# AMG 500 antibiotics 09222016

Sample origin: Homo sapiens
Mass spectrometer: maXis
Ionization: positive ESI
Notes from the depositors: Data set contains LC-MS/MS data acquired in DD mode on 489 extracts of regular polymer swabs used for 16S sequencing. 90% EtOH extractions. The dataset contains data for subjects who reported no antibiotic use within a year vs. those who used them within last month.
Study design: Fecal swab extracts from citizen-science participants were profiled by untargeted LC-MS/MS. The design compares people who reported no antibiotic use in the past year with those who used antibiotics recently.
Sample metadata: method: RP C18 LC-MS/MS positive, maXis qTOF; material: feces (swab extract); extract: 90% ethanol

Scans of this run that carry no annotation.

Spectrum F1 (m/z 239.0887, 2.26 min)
110.0584	11
164.1123	7
167.0690	8
175.1207	7
176.1320	9
181.0505	8
182.9123	9
197.9108	11
203.0394	11
214.9206	5
239.0891	100

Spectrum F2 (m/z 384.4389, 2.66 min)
80.0979	14
87.0900	12
89.1071	100
90.1103	5
102.1216	17
107.1280	5
111.1309	4
124.1467	17
131.1400	5
133.1559	57
134.1609	4
142.1647	2
144.1523	3
146.1709	6
155.1824	8
175.1917	5
177.2049	21
178.2067	3
199.2323	2
221.2576	4
239.2788	2

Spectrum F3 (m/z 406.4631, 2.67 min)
80.0975	22
87.0904	7
89.1070	100
90.1107	3
102.1213	22
107.1271	3
111.1324	5
124.1464	27
131.1395	4
133.1559	80
134.1594	4
146.1712	11
155.1816	14
164.1901	3
166.1783	3
177.2056	24
221.2546	3
283.3263	2
403.9251	2
404.4253	3

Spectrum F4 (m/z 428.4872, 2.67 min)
80.0980	14
87.0903	8
89.1071	100
90.1109	5
102.1215	17
103.0929	3
107.1274	5
111.1303	4
124.1462	24
131.1400	3
133.1562	68
134.1593	5
144.1511	3
146.1719	8
155.1809	14
164.1921	3
166.1797	7
168.1952	3
175.1882	2
177.2054	24
221.2508	3
425.9474	5

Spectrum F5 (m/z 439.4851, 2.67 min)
80.0980	4
87.0901	8
89.1070	100
90.1112	5
102.1218	9
103.0928	4
107.1264	4
111.1306	4
124.1472	7
131.1393	6
133.1561	73
134.1614	4
144.1532	27
146.1716	6
155.1819	8
166.1773	17
177.2055	38
188.2024	11
221.2541	9
265.3033	4
283.3240	5
437.4656	8

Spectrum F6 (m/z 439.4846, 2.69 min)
87.0901	7
89.1067	100
90.1112	4
102.1214	10
103.0930	4
107.1274	5
124.1467	6
131.1392	4
133.1557	75
134.1620	3
144.1530	27
146.1730	4
155.1818	8
166.1774	22
168.1964	4
175.1888	4
177.2051	40
178.2113	4
188.2014	8
199.2304	8
221.2550	10
437.4671	6

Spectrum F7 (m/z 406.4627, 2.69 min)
80.0974	22
87.0899	21
89.1068	100
102.1220	30
107.1265	3
124.1156	3
124.1458	14
133.1565	83
134.1586	6
144.1532	3
146.1702	6
155.1855	9
164.1907	4
168.1959	7
175.1857	3
177.2043	23
219.2349	3
221.2544	6
265.3061	3
272.3398	2
283.3221	3
403.9255	4

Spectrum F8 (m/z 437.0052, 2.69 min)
80.0980	10
87.0903	13
89.1070	100
90.1111	5
102.1226	11
103.0944	12
111.1331	4
124.1455	18
131.1388	6
133.1560	69
134.1601	4
144.1519	13
146.1701	10
155.1805	10
166.1777	8
175.1888	4
177.2049	38
188.2036	8
199.2274	5
221.2545	13
239.2724	4
435.4507	10

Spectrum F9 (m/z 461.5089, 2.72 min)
80.0968	12
87.0895	11
89.1067	100
90.1104	5
102.1219	11
103.0918	7
107.1268	4
111.1315	4
124.1465	12
131.1378	4
133.1559	84
134.1604	7
144.1532	23
155.1806	12
164.1891	4
166.1771	15
175.1889	6
177.2052	41
188.2010	7
221.2533	7
283.3216	6
327.3749	4

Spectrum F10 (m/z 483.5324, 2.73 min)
80.0974	10
87.0905	14
89.1066	100
90.1108	4
102.1218	11
103.0926	5
107.1263	4
124.1453	9
131.1402	5
133.1559	72
134.1594	4
144.1527	20
146.1694	5
155.1810	5
166.1772	14
168.1932	4
175.1874	3
177.2039	41
178.2087	4
221.2533	10
283.3240	5
481.5142	8

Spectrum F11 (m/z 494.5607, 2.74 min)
80.0974	13
87.0901	19
89.1070	100
90.1109	3
102.1213	20
111.1314	4
117.1519	3
124.1456	21
131.1395	5
133.1558	73
134.1598	3
142.1677	5
144.1513	3
146.1707	13
155.1807	15
164.1912	5
166.1753	4
168.1950	4
175.1874	4
177.2049	29
221.2548	6
491.5164	3

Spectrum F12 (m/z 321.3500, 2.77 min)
108.1385	40
126.1580	39
127.1599	5
134.1687	6
136.1476	42
148.1536	5
150.1699	56
168.1907	100
169.1935	7
178.1797	54
179.1830	5
196.2003	45
197.2056	6
215.2412	8
233.2872	7
261.2934	5
275.3196	31
276.3227	7
293.3401	32
303.3303	59
304.3359	11
321.3495	29

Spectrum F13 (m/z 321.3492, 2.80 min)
95.0984	7
108.1375	74
109.1408	9
126.1592	65
127.1599	12
134.1657	16
136.1467	47
150.1703	60
168.1909	100
169.1945	25
178.1791	29
179.1850	16
196.1987	60
197.1984	8
233.2862	15
261.2983	14
275.3209	46
293.3408	37
294.3483	9
303.3300	45
304.3351	19
321.3479	30

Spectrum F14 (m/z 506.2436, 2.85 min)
80.0976	27
87.0903	15
89.1070	100
90.1108	3
102.1217	32
107.1273	3
111.1319	8
117.1525	4
124.1462	29
131.1390	5
133.1561	76
134.1598	4
146.1712	16
155.1813	15
164.1912	3
168.1959	4
177.2057	25
178.2098	2
221.2533	5

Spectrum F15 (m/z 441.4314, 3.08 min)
80.0839	41
87.0759	38
88.0848	8
89.0932	97
102.1044	57
113.1017	9
115.1168	9
124.1259	50
131.1142	8
133.1349	100
134.1358	17
135.1519	10
142.1410	10
155.1556	14
159.1691	9
164.1635	11
168.1721	9
177.1783	34
178.1713	9
239.2366	8
245.2240	8
371.3639	8

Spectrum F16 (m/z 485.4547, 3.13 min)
80.0824	39
87.0725	14
89.0894	100
102.1009	26
107.1070	5
111.1083	9
115.0087	3
116.1137	3
124.1217	33
131.1199	3
133.1297	71
141.1398	3
146.1415	21
155.1509	8
164.1585	5
169.1673	3
177.1722	22
178.1755	4
185.1543	4
189.1028	3
206.2126	3
221.2103	4

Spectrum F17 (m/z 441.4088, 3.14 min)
80.0811	94
87.0723	41
89.0884	100
90.0914	14
102.0867	10
102.1007	38
107.1066	13
111.1097	11
113.0944	12
118.1367	12
124.1201	88
133.1286	63
134.1307	10
135.1216	10
146.1396	36
149.1428	17
168.1582	11
177.1662	37
189.1855	9
217.1552	14
221.2079	13
311.3369	16

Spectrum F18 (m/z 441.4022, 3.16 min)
80.0803	53
87.0710	22
89.0870	100
90.0898	9
95.0790	4
102.0978	41
103.0975	5
107.1046	5
111.1075	16
113.0949	4
115.1045	8
124.1190	33
126.1293	4
133.1260	60
133.1578	5
142.1347	4
145.1123	5
146.1375	9
156.1482	6
177.1650	22
178.1738	4
186.0380	6

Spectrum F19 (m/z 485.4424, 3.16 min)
80.0799	45
87.0702	24
89.0876	100
102.0991	46
107.1039	6
111.1074	6
113.0942	3
115.1092	3
117.1271	6
124.1193	42
131.1097	5
133.1267	82
134.1331	5
142.1366	4
146.1375	12
155.1472	11
159.1489	5
164.1562	3
168.1577	6
177.1662	28
199.1885	3
221.2064	4

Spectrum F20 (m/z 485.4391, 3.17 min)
80.0788	41
87.0696	14
89.0863	100
90.0895	6
102.0980	54
107.1016	4
111.1057	9
115.1095	3
117.1244	2
120.1158	3
124.1170	39
131.1084	4
133.1250	72
134.1292	3
146.1369	28
155.1463	10
164.1521	4
168.1582	5
177.1628	17
178.1673	3
221.2030	5
239.2183	3

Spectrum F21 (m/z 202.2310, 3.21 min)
137.1236	5
156.2107	8
174.2360	26
184.2117	29
202.2313	100

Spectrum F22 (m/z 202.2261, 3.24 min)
89.0085	5
174.2258	66
184.2107	32
202.2279	100

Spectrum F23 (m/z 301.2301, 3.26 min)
77.0567	11
79.0710	12
81.0890	21
82.0914	10
87.0655	15
93.0893	11
106.0976	10
107.1052	8
119.1092	8
121.1275	100
137.1628	14
149.1665	8
150.1698	14
183.1444	13
231.1647	9
282.2648	6
299.2365	7

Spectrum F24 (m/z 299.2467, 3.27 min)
79.0725	29
93.0883	29
95.1079	31
110.1264	13
114.1186	16
119.1120	11
121.1261	100
122.1253	14
123.1035	16
125.1221	15
128.0882	28
133.1309	26
143.0095	13
161.1620	40
177.1594	26
179.1813	13
237.1952	13
240.2147	9
257.3038	16
263.2964	13
284.0888	12
297.2115	13

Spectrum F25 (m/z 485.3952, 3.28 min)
80.0726	44
87.0616	17
89.0782	100
90.0819	8
102.0895	47
107.0932	11
111.0959	4
124.1078	30
131.0988	11
133.1139	82
134.1212	6
142.1248	4
146.1239	28
155.1280	8
161.1128	4
168.1415	8
177.1479	24
179.1056	4
195.1585	4
210.1623	5
239.1917	7
283.2366	6

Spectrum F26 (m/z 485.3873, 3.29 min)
80.0709	54
87.0612	29
89.0776	100
95.0683	4
102.0870	57
107.0923	4
115.1000	6
124.1045	46
130.1083	4
131.0966	7
133.1118	92
134.1133	5
142.1211	5
146.1216	11
155.1299	15
164.1382	4
168.1376	3
174.1024	4
177.1442	30
188.1367	5
199.1623	4
221.1765	4

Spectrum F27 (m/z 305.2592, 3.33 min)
91.0726	5
99.1328	6
106.0947	5
115.0730	14
123.1357	4
125.1166	10
129.0933	7
133.0968	6
135.0999	5
136.0875	4
142.9264	9
149.1201	100
150.1240	26
151.1308	5
207.0882	4
208.0410	4
208.1606	5
211.1321	6
215.1814	6
244.2639	5
257.2236	4
289.1919	5

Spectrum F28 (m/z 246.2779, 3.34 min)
88.0880	2
98.9999	1
102.1043	1
106.1016	1
109.0803	1
142.1408	1
143.0955	1
158.0829	1
159.0942	3
162.0794	1
172.0983	1
173.1042	1
177.0973	1
186.1017	1
186.1231	1
187.1127	1
228.2639	2
246.2778	100

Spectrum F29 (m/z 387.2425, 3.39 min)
85.0422	10
91.0667	13
92.0717	7
93.0801	21
105.0813	12
109.0806	8
109.1079	7
116.0742	7
119.0999	42
133.1160	6
145.1121	6
147.1323	100
161.1506	12
169.1027	8
171.0307	7
183.1335	8
187.0755	8
189.1832	6
277.2395	6
351.8438	8
367.2586	10
371.2892	26

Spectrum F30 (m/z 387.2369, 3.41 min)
80.0643	7
91.0627	13
105.0587	6
105.0792	15
107.0915	7
119.0927	7
135.1266	5
144.1046	4
147.1308	100
159.0942	5
182.0986	5
187.1644	8
192.1131	6
199.0560	5
200.0657	6
205.1773	6
223.1860	5
257.2111	6
343.2937	6
352.2072	5
371.2862	14
385.2482	5

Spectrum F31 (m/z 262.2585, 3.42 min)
88.0855	6
122.0909	11
134.1171	4
163.1600	3
191.1262	4
206.1729	4
214.2333	32
262.2600	100

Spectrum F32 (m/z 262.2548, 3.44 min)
118.0868	5
149.1051	3
173.1152	5
185.1446	5
200.2163	8
209.0500	3
214.2296	18
226.2074	4
244.2488	5
262.2556	100

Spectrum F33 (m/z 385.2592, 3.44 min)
85.0706	15
97.0709	16
105.0766	27
119.0970	15
121.1097	19
131.0940	25
142.0902	15
143.0930	38
145.1140	16
147.1279	42
149.1124	24
175.1235	20
195.1324	15
197.1455	25
225.1377	16
265.1939	17
303.2345	15
343.1605	18
349.2424	15
367.2507	17
368.2524	15
385.2649	100

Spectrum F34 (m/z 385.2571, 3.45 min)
93.0777	7
105.0763	12
109.0710	7
119.0967	12
123.0881	11
126.1046	7
131.0906	9
133.1084	8
143.0925	14
144.0982	11
145.1084	15
147.1264	13
163.1226	15
173.1042	10
185.1451	10
213.1383	17
311.2105	8
343.1544	13
349.2509	7
367.2593	9
369.2647	18
385.2565	100

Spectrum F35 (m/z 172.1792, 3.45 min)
171.0766	14
171.1463	12
172.1807	100

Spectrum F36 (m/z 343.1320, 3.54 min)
87.0429	10
153.1289	8
161.1321	4
173.1006	9
187.0226	16
226.1769	10
240.2321	50
242.2362	7
271.2115	8
300.1707	25
301.1740	17
318.1698	7
319.1898	7
323.2514	7
325.1345	13
341.1364	6
343.1318	100

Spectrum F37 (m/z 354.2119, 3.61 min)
85.1000	4
91.0538	37
100.1111	4
123.1218	4
137.0936	3
141.0020	5
159.0100	6
159.1120	4
160.0099	3
179.0950	3
199.0376	3
221.0889	5
259.2278	3
295.2483	3
313.1870	21
314.1794	3
314.1995	4
315.1799	8
318.2517	4
331.1967	100
332.1981	25
333.1988	6

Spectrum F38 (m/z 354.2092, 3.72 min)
91.0532	9
106.0730	6
131.0893	12
145.1028	18
149.1347	8
159.0109	8
167.0348	6
171.0113	5
181.1018	6
185.0297	22
185.1394	8
213.0571	5
226.1527	6
243.1384	9
261.1832	7
265.1966	5
271.1852	7
313.1823	82
314.1845	10
331.1925	100
332.1925	15
333.1906	6

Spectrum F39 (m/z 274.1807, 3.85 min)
116.0523	1
120.0461	2
129.0677	1
130.0678	3
144.0436	1
158.0596	3
159.0695	23
160.0748	3
162.0567	2
171.0673	1
172.0744	4
173.0812	2
176.0704	1
184.0807	1
186.0907	5
187.0939	1
200.1075	1
212.1995	3
213.2045	1
242.1521	1
246.2437	1
274.1807	100

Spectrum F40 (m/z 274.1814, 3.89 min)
93.0717	1
95.0849	1
130.0661	2
144.0906	1
146.0577	1
149.0763	1
158.0622	3
159.0686	11
160.0727	2
162.0562	4
172.0775	6
173.0826	1
186.0921	7
188.0728	1
200.1104	1
228.1402	1
242.1560	1
254.2429	1
256.1707	1
274.1816	100

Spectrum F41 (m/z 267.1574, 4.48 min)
83.0482	4
136.9306	4
165.1668	6
172.0547	4
190.9604	5
207.0191	8
211.9704	3
222.1220	5
228.9764	4
238.9081	4
252.0583	6
263.0876	3
267.1594	100

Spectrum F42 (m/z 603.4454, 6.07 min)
89.0608	1
133.0867	1
283.2638	6
363.1645	1
543.3882	2
601.3932	16
603.4459	100

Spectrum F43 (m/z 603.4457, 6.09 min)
80.0555	1
87.0461	1
89.0607	1
133.0864	1
177.1150	1
283.2623	5
363.1638	1
543.3925	2
544.3859	1
601.3924	24
603.4445	100

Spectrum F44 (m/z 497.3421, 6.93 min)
89.0594	4
95.0845	8
97.0641	3
98.9846	22
111.1192	9
133.0821	3
155.0120	4
165.0694	3
165.1611	6
215.0631	4
225.2542	5
261.2507	3
267.1388	3
284.2772	3
288.2730	3
310.1399	4
311.2892	9
441.4376	3
465.4431	5
494.3310	3
494.3791	4
497.3438	100

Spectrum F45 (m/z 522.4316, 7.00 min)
81.0685	2
89.0643	2
109.1006	3
195.1198	3
283.2609	3
311.2938	100
312.2967	18

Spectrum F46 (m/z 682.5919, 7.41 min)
89.0675	5
133.0948	6
177.1232	3
311.3149	4
339.3485	100
340.3511	23
538.5576	3
665.5644	9
666.5681	3
682.5905	13

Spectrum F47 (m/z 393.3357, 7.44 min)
89.0670	3
107.0929	3
113.1418	3
121.0396	9
121.1221	4
135.0687	3
148.9987	2
149.0369	100
150.0412	8
153.0883	4
165.1080	3
167.0502	17
173.1354	2
215.0561	2
215.1715	3
219.1422	3
227.2352	3
281.1984	3
283.1969	3
340.3731	3
391.2910	6
393.3397	37

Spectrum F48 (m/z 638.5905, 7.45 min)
89.0690	4
133.1004	4
311.3290	5
339.3627	100
340.3665	26
341.3704	4
621.5610	10
622.5654	2
635.5211	5
638.5903	6

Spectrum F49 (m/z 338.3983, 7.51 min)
81.0847	10
83.0992	16
95.1025	7
97.0826	5
97.1174	10
100.0934	6
107.1049	5
109.1194	5
111.1003	9
111.1364	14
114.1113	10
128.1279	6
135.1385	5
139.1336	6
142.1479	4
149.1590	4
198.2153	4
254.2845	4
303.3567	15
321.3721	18
322.3719	4
338.3981	100

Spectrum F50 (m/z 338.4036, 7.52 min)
81.0851	9
83.1015	10
95.1029	9
97.1189	9
100.0948	7
109.1221	5
111.1374	13
114.1119	5
125.1203	7
125.1559	6
128.1311	9
135.1409	5
139.1350	5
142.1486	5
163.1776	5
254.2949	4
268.3095	7
303.3610	16
304.3618	5
321.3734	35
322.3763	9
338.4029	100

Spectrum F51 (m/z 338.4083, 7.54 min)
81.0866	7
83.1022	14
95.1045	6
97.1197	12
100.0959	4
109.1236	4
111.1386	5
114.1143	9
121.1260	4
123.1412	4
125.1220	5
125.1586	4
135.1419	4
149.1629	4
163.1799	4
184.2058	4
226.2586	4
254.2958	5
303.3652	18
321.3783	22
322.3832	5
338.4083	100

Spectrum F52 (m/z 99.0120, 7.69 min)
80.9958	10
99.0130	100

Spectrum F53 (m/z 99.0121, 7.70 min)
80.9973	13
99.0119	100

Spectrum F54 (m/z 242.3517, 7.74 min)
81.0899	9
85.1245	10
99.1504	10
129.1071	5
205.5292	7
242.3519	100

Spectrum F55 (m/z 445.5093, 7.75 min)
81.0930	4
97.0951	2
109.1312	2
135.1522	4
137.0984	5
151.1124	4
165.1376	13
166.1415	2
179.1580	3
199.2467	2
217.1803	2
219.1899	2
247.2759	2
339.1961	2
339.4214	100
415.4633	2
426.4595	2
427.4731	4
428.4809	2
442.4939	2

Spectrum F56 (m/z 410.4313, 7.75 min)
79.0813	16
81.0929	43
91.0789	8
95.1141	16
109.1316	12
119.1160	12
121.1340	15
122.1077	8
135.1550	15
137.1729	14
147.1540	9
151.1175	100
157.1434	8
176.1323	7
177.1478	9
189.1428	14
191.1589	30
203.1676	14
203.2412	12
233.2238	8
292.3643	8
410.4357	44

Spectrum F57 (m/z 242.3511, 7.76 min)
189.2127	7
197.2025	8
242.3498	100

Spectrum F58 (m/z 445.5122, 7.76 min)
89.0890	5
91.0782	6
97.1283	4
119.1197	5
121.0987	4
145.1345	4
157.8348	4
161.1429	4
165.1377	21
166.1400	6
173.1427	4
174.1531	4
179.1201	6
179.1557	12
186.1476	4
187.1777	4
339.4201	100
343.3498	4
347.3884	4
381.4677	3
428.4923	6
443.4687	4

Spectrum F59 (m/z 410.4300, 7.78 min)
81.0933	11
111.1479	13
121.1338	11
122.1068	9
123.1517	13
135.1528	12
147.1558	14
149.1347	10
151.1177	100
163.1177	9
177.2209	9
191.1581	32
192.1644	17
203.1637	13
203.2351	13
206.1590	8
206.1884	20
286.2655	10
342.3735	8
393.4555	11
408.4391	11
410.4347	47

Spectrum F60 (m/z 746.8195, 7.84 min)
80.0758	5
105.1002	6
109.1304	7
111.1489	6
117.1226	6
133.1216	9
135.1553	10
175.1927	11
233.2948	7
241.2643	5
283.3457	8
428.7841	6
548.6894	16
549.6973	13
566.7125	52
567.7274	7
577.6802	5
584.7244	100
585.7291	37
629.6423	8
630.6558	9
690.6854	6

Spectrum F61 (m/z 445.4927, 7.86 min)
91.0793	43
107.1102	37
109.1014	31
132.1222	31
135.1219	43
135.1564	43
136.1219	45
137.0993	43
138.1754	37
151.1539	55
157.1486	36
163.1522	55
165.1370	74
166.1360	37
175.1635	74
179.1543	78
189.1827	31
203.1632	48
307.3843	55
427.4760	100
428.4989	42
443.4438	41

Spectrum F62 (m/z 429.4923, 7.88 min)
95.1130	17
96.1216	8
111.1460	15
125.1679	14
133.1378	9
137.1373	19
149.1354	12
155.0867	9
163.1597	8
164.1295	9
165.1370	100
167.1193	9
177.1328	9
177.1770	8
189.1854	8
190.1494	13
191.1546	7
207.1609	9
217.1846	8
411.4866	9
427.4775	29
429.4895	14

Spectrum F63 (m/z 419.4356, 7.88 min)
86.1213	12
87.0650	15
105.0640	10
107.1157	12
111.1434	11
118.1172	5
121.0593	12
125.1568	12
128.1001	10
137.0805	13
149.0634	100
153.0943	8
161.0911	15
161.1203	11
165.1136	12
167.0784	9
189.1749	9
259.3127	6
321.3038	10
380.3824	10
401.4390	10
417.4376	21
